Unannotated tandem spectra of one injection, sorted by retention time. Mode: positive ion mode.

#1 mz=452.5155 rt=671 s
129.9968	5
158.9664	5
216.9220	7
228.2704	5
250.9514	4
370.8224	5
382.2970	6
450.2072	6
450.8456	5
452.5180	100

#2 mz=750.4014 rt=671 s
226.9533	28
227.9483	14
430.9142	16
709.3826	100
710.3848	54
711.3808	55
712.3819	22
713.3860	16
747.8372	15
748.8541	16

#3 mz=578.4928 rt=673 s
226.9499	16
242.9265	12
243.9454	13
284.2934	12
439.1531	17
480.5076	28
536.5714	12
576.3788	18
576.8755	17
578.4953	100

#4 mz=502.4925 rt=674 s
158.9628	2
184.8858	3
226.9515	11
301.1782	3
320.8622	9
321.8816	2
362.9237	3
499.3631	4
500.5153	3
502.4955	100

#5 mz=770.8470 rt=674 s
158.9649	29
226.9523	100
362.9248	23
430.9120	24
494.5653	10
498.8988	39
566.8891	26
567.8920	12
634.8768	14
702.8442	14

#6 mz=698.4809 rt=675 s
158.9675	27
226.9496	100
311.2967	10
362.9259	34
425.1367	14
430.9160	34
498.8907	11
566.8860	44
634.8675	12
698.4822	18

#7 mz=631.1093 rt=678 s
158.9624	44
208.1212	9
226.9517	100
362.9261	33
430.9136	48
498.9037	29
628.8919	12
629.3826	9
629.4796	11
631.1177	14

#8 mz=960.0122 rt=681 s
158.9630	23
226.9526	38
347.7915	12
362.9295	27
439.5151	13
480.5127	100
481.5160	32
483.5350	13
718.7571	12
760.8249	11

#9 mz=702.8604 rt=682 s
147.0813	13
158.9656	40
226.9527	89
362.9232	39
430.9140	100
431.9143	17
498.9033	23
698.9861	31
699.4925	26
699.9865	14

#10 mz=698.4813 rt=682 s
158.9658	9
226.9515	31
227.9561	6
362.9312	9
430.9139	20
431.9088	4
498.9086	10
566.8893	16
664.4326	4
698.4868	100

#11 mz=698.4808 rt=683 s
106.9078	5
158.9681	5
226.9536	57
362.9267	12
388.2938	5
430.9152	21
498.8947	9
566.8909	24
696.6478	5
698.4866	100

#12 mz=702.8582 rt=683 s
158.9646	36
226.9512	100
362.9278	27
430.9130	58
431.9149	9
498.9018	13
566.8904	18
698.9862	43
699.4857	56
699.9777	24

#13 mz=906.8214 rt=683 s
226.9518	100
227.9567	14
294.9391	14
362.9238	24
363.9304	13
430.9135	27
498.8994	16
634.8779	34
702.8668	26
770.8519	23

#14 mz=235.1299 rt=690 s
76.0421	6
90.9780	6
98.0087	7
102.0912	6
140.0551	10
141.0606	7
161.1552	8
161.9697	6
227.0401	8
235.1312	100

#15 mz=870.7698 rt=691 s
158.9665	22
226.9515	100
227.9586	10
362.9261	36
430.9169	26
498.9082	13
566.8973	15
635.8823	10
702.8636	15
868.5648	9

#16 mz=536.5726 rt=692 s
226.9436	9
237.7879	9
256.2626	11
265.9603	13
284.2952	14
362.9213	11
494.5358	17
533.3325	9
534.5544	10
536.5783	100

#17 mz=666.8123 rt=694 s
156.9921	15
158.9625	30
226.9514	100
254.2775	15
283.2573	12
311.2901	13
362.9250	49
363.9267	15
430.9128	26
664.4784	18

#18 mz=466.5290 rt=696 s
158.9649	5
220.1138	6
226.9505	14
333.0182	6
364.9063	6
395.2594	6
463.7797	15
464.3702	7
464.5189	10
466.5313	100

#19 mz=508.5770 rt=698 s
158.9611	20
170.9778	12
285.3003	11
352.4070	9
371.1636	14
439.0081	13
467.5185	9
506.5616	21
507.0381	9
508.5818	100

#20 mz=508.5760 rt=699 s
146.1198	9
202.0998	9
256.2640	17
270.3253	9
371.1538	15
371.7684	10
439.1555	11
505.3434	10
506.5589	15
508.5816	100

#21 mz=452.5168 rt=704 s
228.2660	13
249.9489	8
304.8943	7
320.8684	8
326.9703	9
352.8042	8
371.1596	8
389.3393	8
450.0202	7
452.5149	100

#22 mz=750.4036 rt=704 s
226.9504	27
362.9205	11
685.4329	28
686.4341	11
693.3516	11
709.3780	100
710.3767	34
710.4626	13
711.3766	41
747.8423	16

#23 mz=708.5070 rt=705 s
439.2029	19
495.2621	87
496.2642	46
551.3280	57
552.3295	22
607.3865	34
663.4509	100
664.4503	41
665.4569	20
708.5067	80

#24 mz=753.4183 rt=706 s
226.9487	21
362.9299	8
685.4305	100
686.4349	39
687.4366	10
709.3782	32
710.3827	28
711.3760	28
712.3768	14
753.4094	7

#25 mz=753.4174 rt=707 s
226.9509	11
362.9243	13
685.4382	100
686.4366	39
687.4419	9
709.3807	21
710.3826	19
711.3821	30
712.3828	14
750.5040	10

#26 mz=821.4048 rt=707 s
157.0835	15
160.0848	13
161.1083	17
226.9520	39
430.9164	13
634.8652	13
685.4373	100
686.4448	76
687.4437	17
819.5334	13

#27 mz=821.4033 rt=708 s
140.0531	16
157.0912	10
159.9654	11
161.1074	16
163.1221	12
226.9519	62
430.9163	11
488.8322	16
685.4393	100
686.4439	42

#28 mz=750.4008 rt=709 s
200.9539	10
226.9529	21
685.4414	100
686.4440	51
686.5515	9
709.3815	48
710.3900	32
711.3869	42
712.3943	12
713.3848	11

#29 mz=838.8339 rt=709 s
158.9652	10
173.0804	16
226.9518	100
362.9250	14
430.9144	29
566.8895	33
634.8760	32
685.4463	12
702.8705	26
770.8643	12

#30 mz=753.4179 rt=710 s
226.9516	8
685.4360	100
686.4368	68
687.4468	9
695.3481	8
709.3767	49
710.3867	20
711.3839	29
712.3909	11
753.4266	21

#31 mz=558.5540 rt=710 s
216.9275	19
226.9502	11
330.8389	11
352.8987	19
362.9283	12
420.8821	13
516.5079	11
554.8661	12
556.5879	13
558.5623	100

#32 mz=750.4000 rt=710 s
141.0578	9
226.9523	14
362.9277	12
498.9088	9
685.4349	100
686.4466	53
709.3838	66
710.3872	11
711.3763	44
712.3892	12

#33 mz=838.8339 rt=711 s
158.9625	22
226.9504	100
227.9526	15
362.9274	14
430.9164	23
498.9051	13
566.8887	56
567.8947	12
634.8799	15
702.8583	28

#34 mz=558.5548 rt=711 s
226.9529	22
283.2628	12
303.2161	12
357.1494	11
476.3252	12
554.8660	16
555.8481	22
556.2939	22
556.5878	13
558.5501	100

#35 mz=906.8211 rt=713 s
158.9675	8
226.9512	100
294.9386	12
362.9273	34
430.9115	36
494.5547	11
634.8761	19
635.8525	10
702.8550	14
770.8458	15

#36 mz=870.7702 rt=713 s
158.9647	19
226.9517	100
362.9246	23
430.9120	22
431.9329	11
498.8972	18
566.8861	24
702.8627	21
770.8615	13
867.5594	18

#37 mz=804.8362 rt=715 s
146.1176	100
147.1223	14
158.9636	15
226.9512	56
362.9269	35
430.9140	30
498.9004	9
566.9000	11
634.8756	10
702.8668	11

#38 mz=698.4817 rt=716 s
158.9662	24
226.9527	100
311.2838	17
352.8973	17
362.9261	30
363.9344	16
430.9141	87
498.9000	20
566.8889	47
634.8882	16

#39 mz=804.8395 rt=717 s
146.1166	100
158.9638	19
226.9505	51
294.9391	10
362.9252	33
430.9168	25
498.9034	14
566.8882	14
634.8735	15
770.8562	11

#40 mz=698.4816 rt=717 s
158.9614	14
226.9517	100
294.9419	12
311.2908	10
362.9252	20
430.9153	41
498.9026	12
566.8873	43
634.8735	9
698.4875	36

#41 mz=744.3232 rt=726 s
158.9644	18
226.9516	20
409.0470	21
411.0462	37
445.0279	100
446.0332	20
447.0253	74
449.0261	22
451.0206	22
605.8995	17

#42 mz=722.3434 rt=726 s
140.0525	10
158.9614	7
226.9504	14
243.9447	7
423.0454	20
425.0413	13
427.0394	9
430.9134	8
685.4338	100
686.4374	25

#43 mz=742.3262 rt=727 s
226.9519	42
409.0519	74
411.0489	40
412.0518	17
413.0489	17
445.0296	73
446.0354	23
447.0280	100
449.0219	22
742.3214	22

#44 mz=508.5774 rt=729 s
184.8947	6
270.3168	6
272.1637	5
284.3024	5
439.9687	6
492.5493	6
505.3111	7
505.3647	6
506.5586	5
508.5811	100

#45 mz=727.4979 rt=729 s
226.9497	7
242.9214	4
420.8909	4
427.0406	7
430.9128	5
685.4359	100
686.4388	55
687.4399	15
688.4359	5
727.5077	6

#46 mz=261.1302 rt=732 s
180.9858	13
181.0045	10
259.0398	13
259.1210	12
259.1807	12
259.2834	10
261.1313	100

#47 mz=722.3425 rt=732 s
140.0531	22
158.9620	9
200.9502	8
226.9539	24
423.0447	15
425.0399	21
426.0479	20
685.4355	100
686.4429	19
722.3510	8

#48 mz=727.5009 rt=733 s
158.9817	3
226.9808	6
427.0832	6
631.0693	2
660.8665	5
685.5082	100
686.5112	34
687.5177	12
703.5241	3
725.4136	3

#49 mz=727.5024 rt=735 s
200.9756	5
226.9743	9
252.9025	4
364.2802	4
427.0894	5
685.5024	100
686.5067	58
687.5068	13
688.5139	4
689.5096	4

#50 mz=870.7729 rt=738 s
158.9644	29
226.9514	100
362.9254	24
430.9116	23
498.9002	14
566.8945	17
702.8625	21
770.8539	14
782.7946	13
867.5710	16

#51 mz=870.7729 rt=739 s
158.9652	30
226.9505	100
294.9352	11
362.9272	23
430.9134	27
494.5693	14
495.5788	11
566.8840	37
634.8856	14
868.7808	12

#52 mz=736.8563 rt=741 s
158.9631	28
226.9526	100
228.9559	10
294.9380	15
362.9299	31
430.9090	39
498.9025	33
566.8857	20
733.4760	11
733.5389	10

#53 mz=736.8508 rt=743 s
158.9637	18
226.9522	100
282.9439	11
294.9388	22
352.1412	11
362.9224	21
430.9117	47
498.9029	23
566.8860	18
702.8629	12

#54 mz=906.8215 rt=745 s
158.9606	20
226.9495	100
294.9365	17
362.9215	37
430.9099	16
498.9017	19
566.8850	19
634.8740	24
702.8674	34
770.8441	31

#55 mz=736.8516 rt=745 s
158.9612	28
226.9498	100
294.9377	20
362.9282	20
363.9364	19
430.9124	42
449.0036	12
495.5634	12
566.8858	15
734.5580	14

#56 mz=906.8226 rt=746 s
158.9638	13
226.9524	100
227.9540	11
362.9249	26
430.9141	32
566.8909	9
634.8748	20
702.8658	13
770.8508	15
838.8326	8

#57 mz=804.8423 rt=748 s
146.1172	20
226.9522	100
294.9354	15
362.9300	47
430.9152	40
431.9214	12
498.9083	16
566.8895	21
634.8761	13
702.8593	12

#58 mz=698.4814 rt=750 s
158.9643	15
226.9521	100
294.9385	10
311.2908	10
362.9345	29
430.9150	43
498.9067	17
566.8885	57
634.8768	15
665.3982	11

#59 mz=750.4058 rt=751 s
158.9653	18
185.1264	12
226.9488	43
362.9298	20
709.3821	100
710.3838	52
711.3773	59
712.3782	22
746.8532	16
747.8431	15

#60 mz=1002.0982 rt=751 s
87.1113	6
158.9632	8
226.9552	11
362.9281	13
466.5301	15
467.5387	12
494.5649	100
495.5712	31
566.8979	8
838.8421	7

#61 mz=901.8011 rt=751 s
158.9615	20
226.9506	100
362.9279	20
430.9144	31
498.9055	15
566.8925	18
634.8759	23
694.8523	11
702.8619	26
770.8538	16

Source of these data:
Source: Cyanobacteria
Acquired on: maXis
Preparation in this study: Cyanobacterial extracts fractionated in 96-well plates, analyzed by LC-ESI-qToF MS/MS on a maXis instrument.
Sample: method: LC-ESI-qToF MS/MS, maXis
Title: Cyanobacteria
